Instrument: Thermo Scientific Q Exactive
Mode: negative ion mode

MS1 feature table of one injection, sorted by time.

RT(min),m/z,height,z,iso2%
7.77,121.031,3.2e5,-,-
7.78,140.964,4.0e5,-,-
7.79,140.962,3.2e5,-,-
7.80,201.026,8.3e5,-,-
7.80,74.024,2.1e5,-,-
7.81,234.976,3.5e5,-,-
7.86,141.071,3.0e5,-,-
7.87,174.992,9.0e5,1,-
7.87,231.124,5.3e5,1,-
7.88,201.113,1.3e6,1,-
7.88,243.124,3.2e5,-,-
7.88,245.067,2.6e5,-,-
7.88,241.072,2.5e5,-,-
7.88,132.982,2.4e5,-,-
7.88,271.082,2.2e5,-,-
7.89,217.108,1.0e6,1,-
7.89,360.072,9.3e5,1,-
7.89,213.041,5.7e5,-,-
7.89,199.098,3.2e5,-,-
7.89,287.114,2.8e5,-,-
7.89,207.030,2.5e5,-,-
7.89,243.051,2.4e5,-,-
7.89,247.119,2.0e5,-,-
7.89,146.046,7.6e5,-,-
7.89,217.072,5.8e5,1,-
7.89,259.082,5.2e5,-,-
7.89,257.067,4.8e5,-,-
7.89,221.046,4.2e5,1,-
7.89,187.061,4.2e5,-,-
7.89,245.103,3.4e5,-,-
7.89,319.095,2.5e5,-,-
7.89,257.103,2.3e5,-,-
7.90,145.051,1.0e6,-,-
7.90,157.051,4.7e5,-,-
7.90,153.019,4.6e5,-,-
7.90,227.056,4.5e5,1,-
7.90,259.119,4.4e5,1,-
7.90,243.087,3.5e5,1,-
7.90,305.045,3.0e5,-,-
7.90,143.035,3.0e5,-,-
7.90,197.082,2.9e5,-,-
7.90,231.099,2.2e5,-,-
7.90,160.070,2.1e5,-,-
7.90,187.098,1.5e6,1,-
7.90,99.045,9.3e5,-,-
7.90,231.087,9.0e5,1,-
7.90,322.069,4.6e5,-,-
7.90,197.009,3.2e5,-,-
7.90,125.024,2.7e5,-,-
7.91,187.025,8.0e5,1,-
7.91,173.082,7.2e5,1,-
7.91,229.072,7.1e5,1,-
7.91,215.093,7.0e5,-,-
7.91,215.056,6.7e5,1,-
7.91,201.077,6.5e5,1,-
7.91,106.041,4.9e5,-,-
7.91,189.040,4.6e5,-,-
7.91,259.073,4.6e5,-,-
7.91,155.035,4.6e5,-,-
7.91,187.072,4.5e5,-,-
7.91,111.009,4.2e5,-,-
7.91,229.108,4.0e5,-,-
7.91,171.066,3.9e5,-,-
7.91,213.077,3.3e5,-,-
7.91,175.025,3.0e5,-,-
7.91,217.035,2.9e5,-,-
7.91,199.061,2.7e5,-,-
7.91,221.067,2.4e5,-,-
7.91,171.030,2.1e5,-,-
7.91,231.051,2.0e5,-,-
7.92,201.041,1.5e6,1,-
7.92,216.099,6.1e5,-,-
7.92,157.014,4.2e5,-,-
7.92,135.030,2.0e5,-,-
7.92,127.076,6.6e5,-,-
7.92,199.969,4.3e5,-,-
7.93,295.050,2.6e5,-,-
7.93,189.077,2.3e5,-,-
7.93,132.900,2.2e5,-,-
7.93,140.035,2.2e5,-,-
7.94,116.929,5.8e5,-,-
7.94,273.098,3.1e5,-,-
7.94,145.014,2.0e5,-,-
7.94,299.092,1.9e5,-,-
7.95,136.892,1.3e6,-,-
7.95,115.076,8.6e5,-,-
7.96,194.906,2.2e5,-,-
7.97,117.019,1.7e6,-,-
7.97,135.895,4.4e5,-,-
7.98,76.970,2.6e5,-,-
7.98,235.954,2.5e5,-,-
7.98,95.980,2.4e5,-,-
8.03,73.029,8.7e5,1,-
8.03,172.958,3.2e5,-,-
8.04,179.038,9.0e5,-,-
8.05,140.963,2.3e5,-,-
8.05,164.004,1.9e5,-,-
8.06,164.138,2.4e5,-,-
8.06,141.070,2.3e5,-,-
8.07,164.140,2.3e5,-,-
